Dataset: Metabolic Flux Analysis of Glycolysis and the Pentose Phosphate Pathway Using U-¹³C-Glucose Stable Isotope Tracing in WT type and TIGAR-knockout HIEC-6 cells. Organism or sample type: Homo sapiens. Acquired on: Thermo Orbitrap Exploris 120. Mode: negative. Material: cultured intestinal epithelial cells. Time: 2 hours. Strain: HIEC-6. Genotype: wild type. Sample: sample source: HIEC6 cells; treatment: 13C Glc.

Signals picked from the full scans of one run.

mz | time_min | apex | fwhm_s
797.041 | 4.02 | 9.1e7 | 13
202.079 | 4.02 | 1.3e7 | 11
717.043 | 4.02 | 1.3e7 | 12
70.338 | 4.02 | 1.2e7 | 2
553.037 | 4.02 | 1.1e7 | 14
79.449 | 4.02 | 1.1e7 | 3
471.034 | 4.02 | 7.1e6 | 14
1002.049 | 4.03 | 7.6e6 | 8
201.071 | 4.03 | 5.6e6 | 12
387.026 | 4.03 | 3.2e8 | 14
203.087 | 4.03 | 1.0e7 | 11
305.023 | 4.04 | 3.3e8 | 15
551.032 | 4.04 | 2.9e8 | 13
633.035 | 4.04 | 2.5e8 | 13
715.038 | 4.04 | 2.2e8 | 13
223.020 | 4.04 | 1.5e8 | 6
879.044 | 4.04 | 4.9e7 | 12
70.338 | 4.04 | 1.2e7 | 1
1043.050 | 4.04 | 8.7e6 | 13
79.561 | 4.04 | 2.2e6 | 4
961.047 | 4.04 | 3.5e7 | 12
798.045 | 4.04 | 2.1e7 | 13
97.672 | 4.04 | 2.3e6 | 12
70.449 | 4.04 | 2.1e6 | 13
141.013 | 4.05 | 2.7e6 | 6
470.033 | 4.05 | 3.3e7 | 14
224.023 | 4.05 | 1.1e7 | 12
1002.550 | 4.05 | 5.3e6 | 5
920.046 | 4.05 | 3.4e6 | 4
88.040 | 4.06 | 1.0e7 | 1
252.047 | 4.07 | 5.0e6 | 2
616.026 | 4.07 | 2.8e6 | 2
206.010 | 4.07 | 2.7e6 | 2
534.023 | 4.07 | 2.3e6 | 2
498.056 | 4.07 | 1.1e7 | 2
744.065 | 4.07 | 9.4e6 | 2
124.007 | 4.07 | 8.9e6 | 2
908.071 | 4.07 | 3.1e6 | 2
698.029 | 4.07 | 2.3e6 | 2
662.062 | 4.08 | 1.3e7 | 2
